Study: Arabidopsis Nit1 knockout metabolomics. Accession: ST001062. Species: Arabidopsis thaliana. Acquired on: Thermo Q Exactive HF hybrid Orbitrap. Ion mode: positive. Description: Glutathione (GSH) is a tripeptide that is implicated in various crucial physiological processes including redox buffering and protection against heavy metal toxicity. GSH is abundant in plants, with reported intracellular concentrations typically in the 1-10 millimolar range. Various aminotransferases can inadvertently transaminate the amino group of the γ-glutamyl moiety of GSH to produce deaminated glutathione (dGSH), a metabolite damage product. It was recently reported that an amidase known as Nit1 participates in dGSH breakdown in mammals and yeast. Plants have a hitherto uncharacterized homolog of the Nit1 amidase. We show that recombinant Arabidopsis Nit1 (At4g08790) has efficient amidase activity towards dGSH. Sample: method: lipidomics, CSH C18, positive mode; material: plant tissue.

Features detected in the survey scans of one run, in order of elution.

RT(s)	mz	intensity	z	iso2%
600	477.446	1.6e6	1	-
600	779.669	1.0e6	1	15
600	672.630	1.0e6	1	-
601	545.509	4.1e6	1	9
601	413.267	2.3e6	1	-
601	817.686	9.4e5	1	24
601	324.217	1.5e6	-	-
603	873.775	5.5e6	1	6
603	877.727	3.1e6	1	19
603	209.081	1.5e6	1	-
603	191.071	9.7e5	-	-
603	216.923	7.8e5	-	-
604	687.609	3.6e6	1	12
604	839.669	2.5e6	1	16
604	846.756	2.0e6	1	17
604	381.352	1.8e6	-	-
604	903.743	1.7e6	1	24
604	806.535	9.0e5	1	-
604	661.594	7.3e5	1	-
604	710.681	6.2e5	1	-
604	311.274	8.9e5	1	-
604	279.232	7.5e5	-	-
605	214.101	1.1e6	-	-
606	670.651	2.2e6	1	13
606	327.305	1.4e6	-	-
606	1014.829	5.7e6	1	29
606	217.195	2.0e6	-	-
606	219.211	1.7e6	-	-
606	245.227	1.5e6	1	-
606	231.211	1.1e6	-	-
606	285.258	9.6e5	-	-
606	179.659	9.5e5	-	-
606	739.581	9.3e5	1	12
606	313.289	8.7e5	-	-
606	341.321	8.3e5	1	-
606	1024.899	7.6e5	1	-
606	690.620	7.4e5	-	-
606	175.148	6.6e5	-	-
606	189.164	6.3e5	-	-
606	353.321	6.2e5	-	-
606	243.211	6.1e5	-	-
606	147.117	5.6e5	-	-
607	236.168	1.4e6	-	-
607	784.549	7.9e5	-	-
607	747.609	1.0e6	1	-
607	257.227	5.5e5	-	-
608	203.180	3.6e6	-	-
608	299.274	3.4e6	1	-
608	339.305	1.6e6	1	-
608	205.196	1.5e6	-	-
608	191.180	1.3e6	1	-
608	271.243	1.3e6	1	-
608	177.164	1.3e6	-	-
608	163.148	1.2e6	-	-
608	193.196	1.1e6	-	-
608	135.117	8.1e5	-	-
608	137.133	7.9e5	-	-
608	1022.892	2.3e6	1	-
609	924.803	2.6e6	1	26
609	1027.847	1.0e6	1	31
609	929.759	7.5e5	1	35
610	681.634	3.4e6	1	13
610	226.952	9.0e5	-	-
610	216.923	6.6e5	-	-
612	413.267	2.4e6	1	-
612	754.730	2.3e6	-	-
612	755.741	2.0e6	-	-
612	1019.785	1.7e6	1	26
612	759.685	1.6e6	1	10
612	795.736	1.1e6	-	-
612	796.740	9.7e5	1	-
612	425.802	8.1e5	2	-
612	964.850	7.5e5	1	-
612	669.619	6.1e5	1	-
613	214.080	2.0e6	-	-
613	214.074	5.7e5	-	-
613	141.001	3.9e6	-	-
613	214.102	1.3e6	-	-
613	756.750	5.9e5	1	-
615	994.859	3.4e6	1	30
615	999.814	1.5e6	1	27
615	814.745	9.4e5	1	26
615	749.624	8.9e5	1	18
615	678.620	7.8e5	-	-
615	381.352	6.6e5	-	-
616	675.609	1.9e6	1	-
618	141.001	4.2e6	-	-
619	175.148	1.4e6	-	-
619	189.164	7.4e5	-	-
619	562.536	5.6e5	-	-
619	173.156	3.2e6	2	-
619	845.716	2.5e6	1	27
619	173.160	2.0e6	-	-
619	173.406	1.7e6	-	-
619	161.133	1.6e6	1	-
619	299.274	1.5e6	1	-
619	147.117	1.5e6	-	-
619	1071.986	1.4e6	1	30
619	327.305	1.1e6	-	-
619	173.411	1.1e6	-	-
619	135.117	9.5e5	-	-
619	1005.805	8.2e5	1	-
619	720.667	7.6e5	1	-
619	463.430	6.5e5	-	-
619	174.394	6.0e5	-	-
620	1000.850	4.7e6	1	32
620	257.227	2.0e6	1	-
620	297.258	2.0e6	1	-
620	713.564	1.6e6	1	12
620	285.258	1.6e6	-	-
620	243.211	1.5e6	1	-
620	784.549	7.0e5	1	-
620	177.164	6.8e5	-	-
620	229.195	6.1e5	-	-
620	796.740	7.1e5	1	-
620	808.550	1.4e6	-	-
620	271.242	1.2e6	-	-
621	369.352	1.8e6	1	-
621	404.778	1.2e6	2	-
621	163.148	7.0e5	-	-
622	666.619	1.3e6	1	-
622	205.195	1.2e6	-	-
622	203.180	3.1e6	1	-
622	191.180	2.1e6	1	-
622	367.336	1.5e6	1	-
622	217.195	1.4e6	-	-
622	710.682	1.1e6	1	-
622	231.211	7.0e5	-	-
622	809.553	6.1e5	1	-
622	658.650	5.7e5	1	-
622	680.622	8.7e5	-	-
622	727.580	6.7e5	1	-
622	942.865	6.0e5	1	-
624	411.400	1.2e6	1	-
624	848.772	1.5e6	1	23
625	477.446	3.3e6	1	8
625	755.669	1.4e6	1	13
625	214.074	5.8e5	-	-
625	750.714	2.5e6	1	17
625	874.788	1.7e6	1	22
625	214.102	1.4e6	-	-
625	214.100	1.0e6	-	-
625	853.727	5.6e5	1	-
625	424.794	6.4e5	2	-
626	324.217	1.3e6	-	-
627	413.267	2.3e6	1	-
627	836.730	1.6e6	1	-
627	226.952	8.4e5	-	-
627	879.743	6.7e5	1	23
627	920.860	1.7e6	1	22
627	209.081	1.3e6	-	-
627	191.071	1.2e6	1	-
627	905.759	1.0e6	1	21
627	216.923	7.4e5	-	-
628	926.819	3.3e6	-	-
628	900.803	2.1e6	1	25
628	931.774	1.1e6	1	-
628	928.825	8.3e5	1	-
630	712.610	3.4e6	-	-
630	927.822	2.2e6	-	-
630	214.080	1.8e6	-	-
630	689.625	1.5e6	1	-
630	327.305	1.3e6	-	-
630	311.274	8.6e5	-	-
631	713.614	9.8e5	-	-
631	694.651	4.3e6	1	15
631	299.274	3.2e6	1	-
631	203.180	3.2e6	1	-
631	699.606	1.9e6	1	12
631	217.195	1.8e6	1	-
631	279.232	1.6e6	1	-
631	219.211	1.6e6	1	-
631	205.195	1.5e6	-	-
631	339.305	1.5e6	1	-
631	245.227	1.4e6	1	-
631	271.242	1.2e6	1	-
631	231.211	1.2e6	-	-
631	191.180	1.2e6	-	-
631	177.164	1.1e6	-	-
631	193.196	1.0e6	1	-
631	399.399	1.0e6	1	-
631	149.133	9.4e5	-	-
631	285.258	9.3e5	1	-
631	163.148	9.1e5	-	-
631	677.624	8.5e5	1	-
631	313.289	8.2e5	-	-
631	135.117	7.8e5	-	-
631	741.597	6.7e5	1	-
631	161.133	6.5e5	-	-
631	243.211	6.4e5	-	-
631	395.368	6.4e5	1	-
631	257.227	6.1e5	-	-
631	137.133	5.8e5	-	-
631	189.164	5.7e5	-	-
631	229.195	5.5e5	-	-
634	131.163	2.0e6	1	-
635	880.792	1.6e6	1	-
635	302.145	1.5e6	1	-
635	698.683	1.3e6	-	-
636	216.923	6.8e5	-	-
